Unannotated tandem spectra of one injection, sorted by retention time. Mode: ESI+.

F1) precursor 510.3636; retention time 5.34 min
161.098;6.6
183.152;83.3
184.155;8.4
211.073;3.5
211.115;4.2
211.146;100.0
212.147;12.5
229.070;3.6
229.194;4.3
261.105;4.3
293.202;3.0
323.250;10.9
324.226;52.0
325.238;11.0
343.211;3.0
369.180;2.9
409.278;11.2
492.345;4.0

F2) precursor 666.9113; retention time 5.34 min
102.062;7.3
128.076;13.1
185.094;6.2
211.146;9.6
257.113;100.0
258.116;17.2
266.149;9.3
284.161;26.6
324.228;19.1
325.232;6.1
342.201;14.0
369.212;51.3
370.198;80.6
371.200;18.2
409.279;26.3
410.281;7.3
455.249;45.7
456.252;7.6

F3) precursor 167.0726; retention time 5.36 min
95.055;43.2
96.059;3.3
111.050;11.7
121.033;100.0
122.036;8.9
123.049;5.3
139.043;2.8
149.062;6.7

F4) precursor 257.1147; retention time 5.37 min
107.091;4.6
111.049;9.8
121.033;90.3
122.037;15.7
139.045;6.5
147.083;8.9
149.062;100.0
150.067;11.8
167.073;27.8
168.077;13.6
191.032;4.3
195.100;6.5
205.018;4.6
217.119;3.8
227.056;3.8
231.017;11.8
241.040;12.0
243.058;4.5

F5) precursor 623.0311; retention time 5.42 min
289.944;6.6
331.953;11.4
351.961;9.0
373.962;4.5
391.969;4.9
393.970;23.7
413.976;13.2
415.973;11.9
455.986;18.7
457.981;5.5
475.994;24.6
477.988;39.8
478.989;5.9
540.005;100.0
541.008;10.5
558.016;34.3
559.017;4.5
623.032;97.5

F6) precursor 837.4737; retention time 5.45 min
142.092;6.1
185.091;3.1
243.139;3.5
257.116;5.1
266.150;3.2
271.129;100.0
272.133;11.6
284.162;12.7
328.189;4.5
356.219;11.5
369.211;12.1
370.202;8.6
384.213;72.0
385.213;14.6
386.220;4.1
469.265;40.2
470.272;6.8
471.265;4.2

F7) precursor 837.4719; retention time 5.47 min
211.147;11.6
256.126;18.9
257.114;13.4
270.143;11.5
271.129;100.0
272.130;14.5
284.160;28.8
327.168;20.4
356.215;13.5
369.209;20.6
370.193;14.2
383.231;11.1
384.215;86.7
385.219;15.3
412.220;11.1
468.280;9.7
469.267;38.7
470.267;19.2

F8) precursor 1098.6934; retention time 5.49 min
153.095;0.7
159.084;0.5
184.086;0.5
212.152;0.7
237.138;0.6
300.302;0.6
318.299;13.7
319.300;2.8
320.307;0.6
329.265;0.6
356.194;0.5
716.433;0.6
969.616;0.7
997.605;0.9
998.626;1.1
1096.670;1.6
1098.695;100.0

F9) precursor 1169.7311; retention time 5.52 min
214.052;2.6
226.116;3.6
243.110;3.4
247.110;2.4
259.090;2.1
300.288;5.3
318.303;48.6
319.306;6.1
355.231;2.2
369.208;2.9
469.265;2.5
498.280;2.4
501.256;3.3
533.273;2.2
553.322;2.3
629.323;2.5
1167.700;2.8
1169.739;100.0

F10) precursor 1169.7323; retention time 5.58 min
120.084;3.9
146.095;2.5
205.116;2.6
225.129;2.7
239.118;2.9
242.149;3.6
256.131;2.8
279.172;2.5
299.170;4.4
318.296;2.9
370.205;2.6
487.223;2.6
499.269;3.0
500.304;2.5
533.290;2.8
539.259;2.6
728.433;2.9
1169.730;100.0

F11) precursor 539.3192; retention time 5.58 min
102.061;16.4
114.062;10.3
114.096;10.7
142.090;27.8
183.151;69.3
211.147;76.5
212.147;12.2
215.137;14.2
242.115;57.4
243.136;19.8
256.129;36.5
270.145;20.6
271.130;100.0
324.228;66.7
355.195;24.3
384.212;39.1
385.216;13.0
483.283;20.1

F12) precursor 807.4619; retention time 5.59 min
128.074;7.1
256.128;6.1
257.114;100.0
258.117;10.8
284.162;13.6
328.185;10.6
342.200;7.4
349.236;7.6
355.193;5.6
356.180;81.6
357.183;11.5
369.211;16.2
370.197;30.0
371.201;5.9
441.233;47.2
442.237;6.9
455.252;10.6
481.326;8.5

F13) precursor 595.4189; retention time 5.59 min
142.088;5.6
169.136;34.2
183.152;11.3
197.129;98.6
198.135;11.2
201.161;29.8
211.147;14.4
215.176;6.3
256.130;11.2
270.147;5.1
271.132;5.0
310.212;100.0
311.215;17.6
324.225;12.5
340.219;4.6
367.270;4.2
395.265;34.0
396.267;9.6

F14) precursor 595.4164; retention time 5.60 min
101.077;6.4
169.136;32.1
183.151;8.6
187.075;4.3
197.130;100.0
198.133;10.7
201.160;26.8
211.146;20.5
215.176;15.1
227.140;5.1
256.129;8.4
258.143;6.5
310.212;78.1
311.215;18.3
324.228;14.3
395.265;21.0
396.267;9.4
484.278;7.3

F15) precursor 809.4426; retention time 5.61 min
128.075;13.3
242.115;12.0
256.129;92.6
257.115;57.2
258.116;9.2
268.163;6.5
284.162;6.7
327.202;9.7
342.200;6.5
351.210;7.7
355.197;100.0
356.184;42.6
369.211;17.5
370.200;19.2
371.201;6.7
440.250;53.6
441.238;25.2
455.250;9.0

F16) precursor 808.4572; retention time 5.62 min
101.076;3.4
128.074;4.6
228.134;5.2
242.115;3.1
256.129;93.4
257.130;15.1
258.130;2.7
266.150;2.7
284.161;6.8
313.186;5.7
327.204;6.8
355.196;100.0
356.197;20.2
357.198;2.7
369.212;7.5
370.206;3.3
440.249;41.2
441.250;11.5

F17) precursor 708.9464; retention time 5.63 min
201.161;22.5
211.145;9.1
256.129;100.0
257.133;11.0
271.129;12.1
284.160;24.1
324.227;29.0
355.196;95.3
356.200;19.1
369.212;70.0
370.213;14.0
395.263;10.0
409.280;47.4
410.281;10.3
440.249;71.1
441.252;17.3
454.266;8.4
692.434;13.0

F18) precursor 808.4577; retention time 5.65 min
101.077;3.7
128.074;8.7
228.135;5.5
256.129;97.9
257.119;21.4
271.129;9.1
284.160;4.6
313.187;4.8
327.204;5.4
351.214;4.1
355.196;100.0
356.194;19.1
369.211;10.7
370.195;11.2
384.209;3.3
440.250;45.7
441.244;10.7
455.247;13.1

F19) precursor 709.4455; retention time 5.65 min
201.162;23.4
256.130;100.0
257.131;14.4
271.129;43.5
284.160;30.8
324.227;30.0
355.197;73.6
356.201;17.5
369.213;98.4
370.210;29.7
384.212;31.2
395.264;18.5
409.280;55.8
440.250;51.3
441.253;16.3
454.266;18.1
469.265;22.9
692.435;14.0

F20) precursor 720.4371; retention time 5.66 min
201.161;61.5
256.129;100.0
257.116;41.1
270.148;27.2
271.129;91.9
355.196;93.3
356.199;26.4
369.212;68.1
370.197;89.0
384.212;64.9
440.250;52.6
441.245;21.2
454.268;27.1
455.245;47.6
469.266;47.9
603.382;39.6
617.401;33.4
631.415;37.9

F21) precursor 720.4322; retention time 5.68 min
187.147;27.4
201.160;62.5
256.129;29.4
257.114;79.0
270.146;52.5
271.130;61.4
324.226;26.4
355.197;28.4
369.211;49.3
370.197;100.0
383.229;45.2
384.213;48.6
409.284;30.0
455.250;79.0
468.278;26.5
469.266;53.5
617.399;37.3
631.417;30.7

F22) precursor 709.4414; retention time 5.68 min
184.075;22.1
187.147;27.1
256.130;40.4
257.114;84.9
271.128;47.9
284.160;31.1
324.227;48.3
355.197;29.2
369.213;86.7
370.198;100.0
371.199;19.8
384.212;33.3
409.279;64.6
440.251;17.2
455.251;71.8
456.253;22.5
469.264;20.8
692.435;17.4

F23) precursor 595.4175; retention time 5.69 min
169.135;13.4
183.151;50.6
184.153;4.3
187.145;18.5
197.130;34.4
201.161;10.9
211.145;100.0
212.148;14.3
215.179;4.5
255.170;5.0
310.211;40.4
311.215;6.7
324.227;92.8
325.229;17.0
368.254;4.3
395.265;11.9
409.281;16.0
410.281;7.6

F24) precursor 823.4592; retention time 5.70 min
128.074;8.3
142.090;11.4
256.129;11.3
257.113;74.9
266.152;7.7
268.163;11.7
271.129;95.4
272.132;9.8
284.161;16.0
342.198;18.2
369.213;23.8
370.196;100.0
371.201;18.5
384.212;34.4
385.217;9.4
455.250;59.8
456.249;17.6
469.263;20.3

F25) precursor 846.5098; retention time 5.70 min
256.130;22.0
296.196;44.7
327.166;70.1
381.247;52.6
412.217;100.0
413.220;18.0
426.232;22.4
442.262;24.2
509.307;29.2
540.280;17.3
612.411;28.0
625.329;58.7
626.337;23.3
626.423;96.3
627.426;32.9
666.422;18.8
696.368;27.7
781.419;31.3

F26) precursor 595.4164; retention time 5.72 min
169.135;27.0
183.151;8.9
197.130;81.5
198.131;6.5
201.161;27.0
202.165;3.7
211.144;18.7
270.143;7.2
309.227;3.7
310.212;100.0
311.215;19.5
324.228;14.5
367.270;6.4
395.264;30.0
396.267;9.9
409.276;3.7
593.354;10.5
593.852;6.6

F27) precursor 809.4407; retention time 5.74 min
102.060;2.9
128.074;5.2
185.093;2.2
257.113;83.5
258.115;10.1
266.149;3.9
284.160;13.6
285.162;2.0
328.185;12.3
356.180;100.0
357.184;18.4
358.186;2.6
369.212;16.9
370.210;3.4
441.232;53.0
442.235;12.6
443.238;2.2

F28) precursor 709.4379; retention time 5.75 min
201.161;29.4
257.113;100.0
258.117;13.1
284.160;25.9
310.211;12.5
324.227;30.1
328.186;13.6
356.180;98.7
357.184;17.9
369.212;69.6
370.200;33.5
395.264;22.0
409.280;47.3
410.283;11.5
441.233;78.2
442.236;18.9
455.249;24.8
692.434;13.4

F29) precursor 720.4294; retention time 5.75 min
201.161;52.4
257.113;100.0
258.117;13.2
270.145;15.3
284.160;10.7
328.186;10.8
356.180;97.4
357.184;19.3
369.212;34.5
370.199;48.5
441.233;90.4
442.236;22.6
455.250;46.0
456.253;11.1
617.399;28.5
618.402;9.7
631.415;60.0
632.419;21.7

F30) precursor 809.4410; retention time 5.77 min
128.075;8.5
185.094;3.6
256.129;31.4
257.113;100.0
258.117;10.7
284.162;13.2
325.273;13.2
328.186;12.5
342.204;4.2
355.196;32.0
356.181;88.9
357.183;17.6
369.212;17.7
370.200;15.3
440.250;21.7
441.234;45.7
442.235;8.9
455.251;8.2

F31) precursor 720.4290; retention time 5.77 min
201.161;54.4
256.129;20.5
257.114;100.0
271.130;25.8
284.161;15.1
355.198;16.9
356.182;60.0
369.211;37.9
370.198;83.5
371.201;16.5
384.212;26.3
409.280;17.5
441.235;43.1
455.250;68.2
456.253;17.5
469.264;22.3
617.399;47.4
631.415;31.1

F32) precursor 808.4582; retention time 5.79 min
128.074;6.2
228.137;5.5
256.129;100.0
257.115;25.5
284.161;9.7
313.188;4.3
325.273;19.1
326.275;3.4
327.203;5.8
355.197;99.5
356.192;22.1
357.195;4.2
369.211;9.8
370.196;5.3
440.249;49.7
441.246;16.2
442.252;3.8
455.251;3.5

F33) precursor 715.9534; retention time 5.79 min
201.162;12.2
211.146;8.2
215.177;9.1
256.130;78.0
257.131;10.0
284.160;18.7
324.228;25.6
341.217;7.3
355.197;31.3
369.213;100.0
370.216;20.5
409.280;44.3
410.284;10.6
440.250;25.1
441.252;7.5
454.266;51.0
455.268;12.5
692.435;13.0

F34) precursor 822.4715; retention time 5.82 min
101.075;3.1
128.073;6.1
256.129;100.0
257.117;21.3
258.120;3.6
271.129;6.7
284.159;7.8
327.203;4.1
341.219;8.2
342.207;3.4
369.212;82.9
370.208;27.6
371.204;4.0
384.211;5.9
454.264;45.7
455.262;15.1
456.256;3.2
469.266;3.4

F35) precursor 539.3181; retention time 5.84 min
101.076;12.3
128.073;10.0
145.100;2.8
183.115;2.3
200.139;4.7
228.135;8.8
256.129;100.0
257.133;11.9
258.132;2.4
309.190;2.2
327.203;3.6
355.198;26.1
356.201;4.3
454.262;4.9
483.247;4.8

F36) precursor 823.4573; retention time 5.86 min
102.061;3.0
142.089;9.6
185.093;2.9
257.115;7.9
266.150;3.8
271.129;98.9
272.132;14.8
284.160;14.8
285.163;2.7
314.172;4.1
342.201;11.7
356.183;3.5
369.213;19.0
370.197;100.0
371.200;21.4
455.249;61.7
456.253;15.1
457.255;2.8

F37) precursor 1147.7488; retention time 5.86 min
256.129;17.0
355.196;9.5
369.214;18.2
370.211;4.1
395.264;8.8
409.279;6.0
454.265;19.6
455.265;4.5
468.280;43.1
469.285;14.8
539.316;38.1
540.322;13.0
553.333;100.0
554.335;28.7
555.341;5.6
567.352;3.7
568.333;5.8
947.601;8.3

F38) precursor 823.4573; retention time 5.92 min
102.061;3.0
128.074;7.2
185.094;2.6
257.113;93.9
258.117;12.9
266.150;3.9
270.145;3.9
284.160;13.3
342.201;18.0
343.205;3.5
369.212;21.0
370.196;100.0
371.200;19.3
372.201;2.8
454.266;3.0
455.249;62.1
456.252;15.4
457.254;2.4

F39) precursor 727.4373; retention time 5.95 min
201.161;36.7
215.177;13.3
256.130;24.9
257.114;75.3
270.145;12.5
284.162;12.3
324.228;15.1
342.203;15.4
369.214;46.5
370.199;100.0
371.203;20.7
409.281;18.9
410.283;11.5
454.268;14.9
455.251;87.2
456.254;22.7
631.416;57.2
632.419;22.5

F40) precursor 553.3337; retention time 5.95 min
101.077;19.8
114.096;7.1
128.075;3.6
142.090;17.8
143.092;3.8
200.141;5.3
228.136;8.2
242.148;4.0
256.127;5.0
257.113;13.4
258.117;2.9
270.145;100.0
271.146;13.6
327.202;5.2
341.216;3.5
369.213;27.7
370.207;6.0
468.282;3.0

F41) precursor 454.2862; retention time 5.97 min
98.989;4.4
101.075;10.0
102.059;2.0
109.105;2.2
128.076;14.4
155.013;4.2
173.029;2.3
197.127;3.4
214.156;5.8
239.238;6.0
256.130;33.4
257.113;12.6
270.141;3.0
282.280;21.6
283.281;4.1
313.272;100.0
314.277;17.9
315.277;3.3

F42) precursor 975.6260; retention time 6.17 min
142.090;5.4
211.145;3.8
242.151;3.7
270.145;71.5
271.148;10.7
324.228;10.5
341.216;4.1
353.217;3.1
383.228;82.6
384.230;16.4
409.279;11.6
426.270;4.3
482.296;100.0
483.299;27.5
484.299;4.1
567.349;77.5
568.353;23.4
569.354;4.3

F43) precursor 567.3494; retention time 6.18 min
101.076;16.0
114.095;6.9
142.090;13.5
197.130;2.6
214.156;8.7
224.137;2.5
242.151;9.1
256.130;4.3
270.145;100.0
271.147;12.2
341.219;4.0
355.233;2.6
383.228;20.6
384.228;5.0
482.293;2.9

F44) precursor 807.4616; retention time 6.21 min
128.074;10.1
169.101;4.5
256.129;100.0
257.113;61.5
258.117;9.6
268.165;18.8
270.143;5.4
271.130;6.3
341.218;6.1
342.202;9.6
353.217;13.3
369.212;81.5
370.198;61.6
371.203;12.7
384.208;4.3
454.266;52.4
455.254;35.7
456.254;10.3

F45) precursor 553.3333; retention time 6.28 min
100.082;2.1
101.076;11.8
128.075;9.7
214.155;5.2
228.135;4.6
242.149;5.2
256.129;100.0
257.133;10.7
270.142;2.2
323.208;3.0
341.219;5.9
369.212;23.6
370.215;3.9
468.283;2.8

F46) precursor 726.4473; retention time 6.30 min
142.090;10.9
201.161;28.5
215.177;7.1
268.166;7.7
271.129;92.9
272.131;13.5
353.217;17.7
356.217;11.1
370.197;15.9
384.212;88.9
385.216;18.7
409.280;10.2
455.249;16.1
469.264;100.0
470.266;25.0
631.414;82.8
632.418;31.3
645.431;9.3

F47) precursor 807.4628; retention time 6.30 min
142.089;10.5
169.100;6.4
256.130;5.5
257.114;17.0
268.166;20.9
271.129;95.7
272.133;13.8
342.202;10.8
353.218;18.7
353.309;4.0
356.182;10.0
369.211;5.5
370.197;100.0
371.201;17.6
441.232;5.1
454.265;3.9
455.249;50.5
456.253;10.3

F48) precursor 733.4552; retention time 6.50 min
142.090;9.1
184.075;10.0
215.176;36.1
257.114;8.6
271.129;94.1
272.132;12.5
353.218;16.7
356.218;13.1
370.196;8.8
384.211;90.6
385.216;18.4
409.279;6.4
455.249;11.0
469.264;100.0
470.269;27.4
645.430;81.9
646.432;29.1
647.436;6.4

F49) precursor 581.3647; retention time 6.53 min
101.077;12.7
114.095;5.8
128.076;3.3
142.089;17.9
183.149;4.9
185.095;6.9
211.145;6.3
214.156;8.8
242.151;11.0
256.128;7.6
270.145;100.0
271.147;17.7
296.196;9.1
355.235;5.6
381.247;3.1
383.228;21.3
384.229;5.2
496.311;3.3

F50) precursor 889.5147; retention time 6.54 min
256.129;7.2
296.196;7.1
355.196;7.9
369.213;13.0
440.251;7.9
454.264;29.0
455.269;10.1
626.424;8.6
648.404;33.0
649.409;16.1
660.411;9.7
667.381;6.8
681.393;18.7
682.396;9.2
886.514;10.4
887.006;13.4
887.513;5.9
889.517;100.0

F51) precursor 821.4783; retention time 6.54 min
102.060;3.7
142.091;8.9
169.099;4.7
184.076;7.6
257.112;7.4
268.167;18.2
270.144;6.3
271.129;100.0
272.135;12.4
353.218;13.1
356.215;14.0
370.194;10.5
384.211;84.1
385.215;17.5
386.218;5.1
455.249;6.0
469.265;48.2
470.269;11.0

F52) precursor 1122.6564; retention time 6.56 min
256.129;6.1
355.196;18.7
369.213;15.1
454.265;100.0
455.268;26.5
582.323;18.9
583.329;5.2
681.392;86.4
682.395;32.4
683.397;7.2
752.430;35.2
753.433;15.6
837.484;46.0
838.488;20.6
839.490;5.5
924.518;9.4
1019.591;4.8
1122.651;12.6

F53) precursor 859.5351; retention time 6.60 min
256.130;20.7
296.197;21.4
355.197;48.3
381.248;36.1
426.272;18.3
440.250;56.4
441.252;13.8
454.265;47.4
455.268;12.6
509.307;20.9
612.408;11.5
626.423;100.0
627.425;39.2
667.377;60.1
668.381;21.9
738.414;21.7
823.469;29.5
824.472;12.1

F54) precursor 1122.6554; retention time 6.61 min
256.130;11.2
270.143;7.7
355.197;26.9
369.212;30.2
370.216;6.7
454.264;100.0
455.265;22.9
468.280;66.1
469.280;15.9
582.322;19.3
681.390;86.3
682.399;31.9
752.430;44.3
753.434;17.1
837.484;47.5
838.487;28.3
924.517;13.3
1122.666;10.0

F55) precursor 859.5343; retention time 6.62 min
256.129;29.0
296.198;28.9
355.197;67.6
356.201;11.0
381.248;42.5
426.270;19.3
440.249;18.3
454.265;82.2
455.269;23.7
509.307;21.4
626.423;100.0
627.427;34.8
639.383;12.7
667.377;50.0
668.383;18.3
738.417;19.2
823.471;28.0
824.473;12.7

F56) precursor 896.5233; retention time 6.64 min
296.196;3.0
355.197;3.2
369.209;4.1
440.251;2.7
449.302;3.3
454.264;5.4
467.313;9.1
468.316;4.4
648.406;7.1
649.410;3.9
662.418;3.0
667.376;3.2
681.393;5.1
682.391;3.3
893.517;5.2
894.015;8.0
894.523;5.2
896.524;100.0

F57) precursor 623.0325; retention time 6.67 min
183.152;14.9
211.145;43.8
289.944;8.3
296.197;65.5
324.227;20.8
331.952;11.7
351.960;8.5
381.249;27.5
393.971;21.2
413.976;15.3
415.971;13.5
455.988;16.8
475.995;20.7
477.988;33.8
540.006;100.0
541.009;11.3
558.016;34.9
623.033;96.7

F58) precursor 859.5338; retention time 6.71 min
270.146;26.9
296.197;27.1
369.213;52.5
381.249;39.0
426.271;20.7
454.265;100.0
455.269;25.2
509.310;21.9
612.408;54.8
613.412;18.4
626.423;69.4
627.428;23.4
667.378;35.4
668.381;12.3
681.396;32.2
682.393;13.7
738.416;16.1
823.469;21.7

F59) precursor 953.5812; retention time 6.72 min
282.184;13.4
355.200;23.3
375.219;7.6
395.264;11.5
440.251;41.6
441.254;9.5
496.314;7.7
523.322;9.1
652.363;8.0
653.363;30.7
654.364;10.6
738.417;40.7
739.426;17.5
769.482;100.0
770.486;42.7
771.488;9.8
851.507;11.3
852.505;6.9

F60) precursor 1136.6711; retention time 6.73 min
270.144;11.1
369.212;35.3
370.217;6.8
468.279;100.0
469.284;27.7
470.285;6.4
596.339;11.7
597.336;4.1
695.408;57.4
696.413;19.0
697.412;6.4
766.445;25.6
767.447;11.6
851.502;20.5
852.505;12.1
853.512;4.8
938.526;6.1
1136.667;4.7

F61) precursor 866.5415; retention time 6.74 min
184.075;38.9
256.129;44.7
296.198;39.0
355.198;60.5
369.213;36.4
381.246;49.2
440.251;48.9
454.264;93.5
455.270;34.2
468.281;31.8
509.306;31.2
612.408;38.3
626.426;100.0
627.422;30.2
667.380;39.3
681.397;50.4
823.467;26.6
837.495;24.0

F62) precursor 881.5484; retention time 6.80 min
184.075;31.5
256.129;21.7
270.143;17.4
296.196;19.4
355.194;17.3
369.213;55.3
381.250;33.5
454.266;48.0
468.281;100.0
469.285;25.9
509.306;19.5
626.423;71.8
627.426;26.8
648.407;26.2
681.394;21.5
695.413;45.8
696.417;18.2
851.503;18.5

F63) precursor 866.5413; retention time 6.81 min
184.075;34.7
256.129;30.9
296.196;35.3
355.196;41.4
369.212;55.2
381.247;65.2
426.270;23.9
440.252;34.5
454.266;100.0
468.280;42.0
509.309;28.6
612.409;23.4
626.422;85.1
627.424;30.3
640.439;18.3
667.379;27.8
681.394;42.5
682.394;18.0

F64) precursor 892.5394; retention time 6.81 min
184.074;81.0
256.130;33.6
270.315;21.7
296.193;33.4
355.196;24.5
369.212;51.6
454.262;27.2
455.267;30.9
468.281;95.0
469.274;22.4
512.308;19.8
622.023;29.0
626.416;24.7
648.403;100.0
649.409;29.2
681.391;30.1
695.410;28.6
851.500;23.9

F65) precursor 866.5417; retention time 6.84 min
184.075;13.0
270.144;23.3
296.197;31.0
369.211;51.9
381.249;46.0
382.252;12.5
426.268;16.8
454.266;100.0
455.267;22.6
468.280;13.7
509.305;23.8
582.323;16.2
626.422;89.9
627.426;31.9
681.393;59.2
682.398;23.3
752.429;19.4
837.487;22.5

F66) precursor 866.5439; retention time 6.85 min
184.076;16.5
270.145;31.1
296.195;30.9
369.212;64.8
381.250;51.3
426.270;19.6
454.265;93.0
455.266;25.0
468.283;36.7
509.309;31.0
582.323;13.2
626.422;100.0
627.426;36.4
650.423;13.3
681.392;72.9
682.393;23.5
752.432;20.2
837.481;20.0

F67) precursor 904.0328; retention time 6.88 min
184.077;10.2
271.148;12.8
284.334;41.4
369.210;16.8
384.221;9.6
388.173;8.2
449.299;24.9
468.282;32.8
469.268;10.6
648.404;29.7
649.405;14.1
662.413;10.0
681.400;12.0
682.399;9.2
695.413;15.0
851.498;9.3
901.538;18.3
904.037;100.0

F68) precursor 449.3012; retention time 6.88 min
175.114;5.0
189.162;3.2
200.081;4.1
201.093;3.6
201.125;4.2
207.206;3.4
209.135;3.0
218.144;3.3
225.165;5.4
228.107;4.0
241.163;3.5
255.162;3.3
261.190;5.6
270.198;4.8
279.224;3.0
391.175;3.6
432.298;3.8
449.300;100.0

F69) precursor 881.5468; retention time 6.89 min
184.075;19.8
270.145;28.5
296.196;17.9
369.213;47.7
381.250;32.1
383.229;22.7
442.267;24.7
454.266;39.3
468.281;100.0
469.284;25.0
509.310;13.7
626.424;85.4
627.427;31.3
640.438;31.1
681.393;27.1
695.407;40.2
696.415;19.0
851.500;18.2

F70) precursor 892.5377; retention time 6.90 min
270.144;38.2
296.196;29.9
369.211;41.4
381.250;22.3
383.228;26.4
454.266;41.0
455.269;26.6
468.281;100.0
469.285;25.0
596.340;19.5
626.420;22.9
648.405;99.7
649.407;27.9
662.422;37.9
663.419;22.9
681.387;37.4
695.404;45.1
696.411;19.4

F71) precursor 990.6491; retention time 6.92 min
105.069;0.7
184.074;1.1
187.147;0.8
205.124;0.8
233.115;0.7
284.340;0.9
335.217;1.2
446.326;0.8
617.398;0.8
623.419;0.9
744.501;8.0
745.502;5.3
746.506;2.0
930.620;3.4
931.625;2.6
932.637;1.1
988.630;2.4
990.649;100.0

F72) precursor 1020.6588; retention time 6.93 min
175.116;7.2
184.080;13.5
252.100;5.6
257.191;7.5
284.331;49.3
285.342;8.6
296.198;5.8
355.200;11.4
356.198;6.3
361.211;5.9
369.215;7.0
454.275;10.6
482.312;7.1
596.343;6.3
649.414;5.9
774.502;5.9
1018.638;7.5
1020.661;100.0

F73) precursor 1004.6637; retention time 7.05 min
758.517;6.2
759.521;2.8
760.528;0.6
944.645;2.6
945.650;1.8
1002.649;2.6
1004.666;100.0

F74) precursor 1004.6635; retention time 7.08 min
296.202;1.2
355.198;1.4
368.251;0.9
369.209;2.1
381.248;1.3
449.303;2.9
450.311;2.1
454.262;2.9
653.385;0.9
758.516;9.7
759.510;3.2
759.544;2.8
760.517;1.4
942.611;0.9
944.654;2.5
945.643;1.7
1002.652;9.3
1004.664;100.0

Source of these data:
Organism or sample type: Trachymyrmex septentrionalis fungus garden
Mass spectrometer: maXis
Sample: extract: dichloromethane:methanol 2:1; material: fungus garden; treatment: Trichoderma sp. JKS1884; time: day 4
Data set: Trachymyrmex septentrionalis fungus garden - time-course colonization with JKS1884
